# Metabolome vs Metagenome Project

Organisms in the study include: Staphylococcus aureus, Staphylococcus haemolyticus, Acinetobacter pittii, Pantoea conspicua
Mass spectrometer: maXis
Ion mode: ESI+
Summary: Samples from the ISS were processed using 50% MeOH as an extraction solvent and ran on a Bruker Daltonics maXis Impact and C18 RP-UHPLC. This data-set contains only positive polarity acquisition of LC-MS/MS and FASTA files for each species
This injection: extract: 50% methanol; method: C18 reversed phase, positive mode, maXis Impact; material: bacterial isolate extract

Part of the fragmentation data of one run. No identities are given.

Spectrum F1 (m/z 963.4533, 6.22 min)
# m/e,I(rel) %
493.2209,100
494.2237,24
194.9904,15
299.2375,6
176.9803,4

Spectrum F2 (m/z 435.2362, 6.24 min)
# m/e,I(rel) %
433.2887,100
308.2851,64
194.0739,20
299.2457,7
136.9952,6
155.0058,6
114.0876,5
326.2632,5
211.0987,5
150.0849,5
119.0424,5
316.2509,5
309.2887,5

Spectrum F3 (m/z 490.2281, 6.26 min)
# m/e,I(rel) %
299.2476,100
194.9970,86
176.9866,43
269.0294,17
401.1905,15
300.2511,12
475.2256,8
364.9567,7
339.2400,6
419.2028,6
109.0973,5

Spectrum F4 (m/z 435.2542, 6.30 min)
# m/e,I(rel) %
433.3056,100
308.2958,31
299.2625,25
194.0795,14
195.0806,9
211.1075,9
137.0010,8
166.0877,7
193.0973,7
170.1193,6
332.1672,6
83.0855,5
322.3033,5
405.1768,5
256.9600,5
291.1944,5
336.0625,5
433.3748,5
45.0318,5
164.1824,5
183.1436,5
242.1297,5

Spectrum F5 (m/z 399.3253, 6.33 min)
# m/e,I(rel) %
112.0766,100
189.1244,48
172.0998,17
130.0865,11
113.0805,8
154.0882,7
129.1034,6
340.2852,6
399.3270,5

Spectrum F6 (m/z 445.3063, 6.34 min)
# m/e,I(rel) %
445.3069,100
194.0805,11
299.2613,10
301.2660,8
112.0774,7
269.2759,7
300.2561,6
128.0698,6
271.2267,6
150.0901,6
189.1319,6
136.0607,5
190.1233,5
272.2343,5
109.1084,4
233.1814,4
241.0856,4
255.1182,4
170.0726,4
378.4272,4
313.2633,3
413.3285,3

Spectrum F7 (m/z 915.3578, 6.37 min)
# m/e,I(rel) %
915.3594,100
299.2498,14
381.1414,13
300.2529,10
281.0950,9
539.1931,9
440.2664,9
725.2742,9
441.2781,8
553.2120,8
467.1776,8
453.1560,8
297.1946,7
485.1927,7
367.1266,6
301.2616,6
462.2420,5
571.2247,5
421.2909,5
295.1106,5
379.2102,5
639.2482,5

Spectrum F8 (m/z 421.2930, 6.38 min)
# m/e,I(rel) %
421.2926,100
194.0749,13
150.0850,6
211.1001,5
112.0734,4
193.0889,3
151.0825,3
195.0752,2
120.0793,1
189.1186,1
129.1039,1
166.0844,1
130.0799,1
154.0836,1
171.1053,1
314.1469,1
176.0708,1
215.9580,1
299.2480,1
98.9574,1
295.0363,1
124.0665,1

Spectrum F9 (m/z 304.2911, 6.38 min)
# m/e,I(rel) %
212.2315,100
91.0511,69
304.2915,50
213.2347,21
137.0135,11
154.9384,11
228.9709,9
170.9142,9
92.0534,8
136.9249,7
172.9508,7
188.9236,7
95.0844,6
149.0892,6
230.9809,6
145.0958,6
189.1273,6
300.6834,6
198.2226,6
187.2153,5
302.1744,5
173.1308,5

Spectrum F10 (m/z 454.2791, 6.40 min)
# m/e,I(rel) %
313.2650,100
285.2341,28
314.2680,24
282.2708,17
155.0076,13
299.2487,12
98.9808,9
109.0975,8
283.2715,5
173.0146,5
95.0818,5
315.2719,4

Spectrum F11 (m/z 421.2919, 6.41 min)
# m/e,I(rel) %
421.2917,100
194.0737,18
211.0967,5
193.0865,4
112.0720,3
189.1178,3
120.0761,3
150.0839,3
151.0806,2
419.2112,1
305.2015,1
339.3930,1
117.9697,1
170.0872,1
259.0709,1
95.0813,1
347.2087,1
219.0270,1
195.0766,1
325.1171,1
418.2791,1
120.0440,1

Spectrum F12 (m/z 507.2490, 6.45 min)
# m/e,I(rel) %
194.9952,100
313.2610,67
314.2650,20
136.9256,9
507.2448,9
257.2346,8
315.2654,8
210.9538,6
196.0002,6
176.9862,6
299.2451,6
364.9496,6
312.2514,6
505.2275,5
213.0459,5
453.1812,5
151.1438,5
239.2239,5
417.1513,5
115.0284,5
443.3254,4
297.1863,4

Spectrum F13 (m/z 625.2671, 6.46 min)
# m/e,I(rel) %
299.2551,100
622.0212,76
623.0264,33
300.2592,26
155.0086,22
539.9996,14
477.9835,7
558.0141,6
234.9742,6
393.9689,5
541.0043,5
98.9832,5
229.0440,4
173.0195,4

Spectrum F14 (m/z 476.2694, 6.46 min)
# m/e,I(rel) %
433.2273,100
195.0015,46
205.0845,35
313.2703,28
176.9910,27
242.2449,25
285.2405,23
434.2308,21
120.9645,18
150.0576,16
415.2177,15
243.2484,14
133.0307,14
314.2713,13
299.2536,13
301.2619,10
179.0076,9
179.0347,9
435.2487,9
177.0298,9
107.0152,8
136.9283,8

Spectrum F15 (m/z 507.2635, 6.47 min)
# m/e,I(rel) %
195.0009,100
313.2711,54
314.2753,13
95.0848,9
176.9913,8
507.2635,8
257.2440,8
299.2628,7
269.0330,7
136.9303,6
123.1139,5
297.1959,5
229.1156,5
394.1576,5
109.0991,4
197.0082,4
453.1880,4
172.9507,4

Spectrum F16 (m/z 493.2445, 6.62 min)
# m/e,I(rel) %
194.9999,100
299.2523,90
493.2436,62
176.9900,34
300.2573,19
269.0319,17
401.2007,14
419.2106,7
475.2381,7
109.0966,7
243.2296,7
457.2808,6
95.0835,6
325.2722,6
196.0006,5
197.0057,5
402.2003,5
93.0703,5
140.0673,5
301.2554,5
225.2197,4
451.2751,4

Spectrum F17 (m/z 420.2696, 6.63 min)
# m/e,I(rel) %
179.0351,100
312.2466,53
196.0618,29
120.0094,18
122.0233,18
132.0464,16
313.2549,16
120.0781,14
181.0328,14
344.2183,13
299.2522,13
180.0380,12
107.0136,11
89.0049,10
104.9992,9
114.0335,9
197.0665,8
266.2403,8
242.2431,7
160.0385,7
314.2510,7
161.0261,7

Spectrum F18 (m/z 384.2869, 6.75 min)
# m/e,I(rel) %
130.0536,100
148.0650,75
102.0571,43
84.0473,36
95.0893,17
121.1033,11
149.1357,9
107.0891,9
103.0587,9
135.1219,9
131.0549,8
152.0911,8
354.2285,8
149.0685,8
85.0543,7
324.1836,6
93.0727,6
142.1081,6
137.1375,5
109.1028,5
97.0677,5
126.0618,5

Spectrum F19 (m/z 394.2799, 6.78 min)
# m/e,I(rel) %
394.2784,100
152.0393,15
170.0517,12
113.0061,11
169.0332,9
152.0785,9
130.0564,8
134.0655,8
379.3944,8
308.3039,7
154.0236,6
353.1951,6
144.1407,6
95.0905,6
123.0604,5
349.2609,5
84.0858,5
124.1302,5
155.0170,5
89.9339,5
127.0400,5
129.1073,5

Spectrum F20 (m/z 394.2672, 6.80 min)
# m/e,I(rel) %
394.2655,100
170.0474,24
152.0361,17
169.0323,15
113.0040,14
107.0931,8
130.0623,8
155.0170,8
136.9393,7
162.1084,7
134.0007,7
246.1318,7
379.3322,7
204.1318,7
127.0962,7
309.3143,7
308.3006,7
131.0827,7
140.0038,7
392.1654,7
223.0587,6
153.0432,6

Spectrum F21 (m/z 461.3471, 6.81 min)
# m/e,I(rel) %
461.3462,100
194.0843,12
211.1117,6
193.0996,3
195.0880,2
151.0879,2
150.0901,1
459.3248,1
458.2905,1
459.2793,1
197.1645,1
308.6837,1
270.0821,1
278.2351,1
84.0831,1
354.7247,1
154.1075,1
222.9310,1
290.2635,1
299.1878,1
349.0973,1
379.2971,1

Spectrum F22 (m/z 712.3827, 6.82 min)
# m/e,I(rel) %
712.3796,100
661.9102,18
661.4084,18
683.4125,9
175.1004,7
365.1433,7
271.1613,7
662.9085,6
662.4177,6
575.2962,6
133.0903,6
214.9977,6
669.3658,6
331.1796,5
607.8091,5
337.2396,5
522.7574,5
299.2532,5
144.0762,5
710.3790,5
710.4738,5
163.1503,5

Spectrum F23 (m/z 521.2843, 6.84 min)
# m/e,I(rel) %
195.0023,100
521.2831,67
327.2888,65
176.9929,38
269.0372,18
328.2927,12
503.2762,10
429.2341,9
177.9927,8
519.2668,8
95.0849,8
447.2476,7
311.2512,7
477.3039,6
311.2165,6
430.2394,6
111.1184,6
165.1665,6
325.2621,5
519.3133,5
194.0406,5
309.2345,5

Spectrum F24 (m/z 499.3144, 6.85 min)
# m/e,I(rel) %
327.2970,100
328.3002,32
155.0130,17
98.9857,11
173.0245,10

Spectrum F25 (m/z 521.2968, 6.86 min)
# m/e,I(rel) %
195.0078,100
521.2963,74
327.2982,73
176.9977,48
269.0444,17
328.2987,16
429.2467,16
430.2521,8
503.2850,8
447.2604,7
504.2892,6
519.3140,5
137.1338,5
329.3097,5

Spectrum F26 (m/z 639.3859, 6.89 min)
# m/e,I(rel) %
639.3836,100
313.2789,37
133.0874,12
314.2827,11
451.2376,8
102.0671,8
144.0803,7
407.2081,7
247.2122,7
155.0140,7
595.3439,7
177.1143,6
496.2574,6
229.0533,6
89.0622,6
315.2887,5
495.2598,5
522.3130,5
149.0971,4
120.0468,4
596.0228,4
135.0845,4

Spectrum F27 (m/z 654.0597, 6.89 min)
# m/e,I(rel) %
654.0581,100
327.2950,22
133.0880,11
144.0784,10
495.2598,9
451.2420,8
247.2121,8
155.0139,8
177.1128,7
611.0403,7
363.1882,7
211.1213,7
610.0301,6
610.3716,6
147.0861,6
625.0363,6
124.0841,6
121.0651,5
325.2761,5
173.0189,5
113.0609,5
463.5665,4

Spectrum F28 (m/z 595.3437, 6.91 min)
# m/e,I(rel) %
595.3419,100
593.3418,9
121.0620,8
407.1978,8
495.2571,8
593.6672,8
271.1498,7
133.0861,6
247.2046,6
177.1116,6
147.0815,5
140.0654,5
124.0803,4
451.2234,4
144.0748,4
363.1737,4
347.1743,4
375.1968,4
271.2231,4
155.0636,4
221.1386,3
507.2813,3

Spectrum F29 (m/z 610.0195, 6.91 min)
# m/e,I(rel) %
610.0179,100
285.2390,14
335.1194,10
608.3483,9
133.0870,8
247.2029,7
451.2241,7
565.9781,7
495.2529,6
291.2278,6
286.2462,6
89.0590,5
407.1983,5
363.1780,5
331.1714,5
179.1077,5
271.1580,4
551.3006,4
102.0689,4
477.2611,4
539.2821,4
166.0887,4

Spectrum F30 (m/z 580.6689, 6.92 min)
# m/e,I(rel) %
580.6672,100
451.2306,10
133.0851,10
578.6609,9
495.2533,8
578.9950,8
177.1112,7
121.0632,7
539.2736,6
407.1985,6
89.0591,6
536.6423,5
335.1219,5
135.0788,5
102.0646,4
247.2048,4
408.2048,4
124.0804,3
551.3075,3
551.9498,3
419.2179,3
93.0693,3
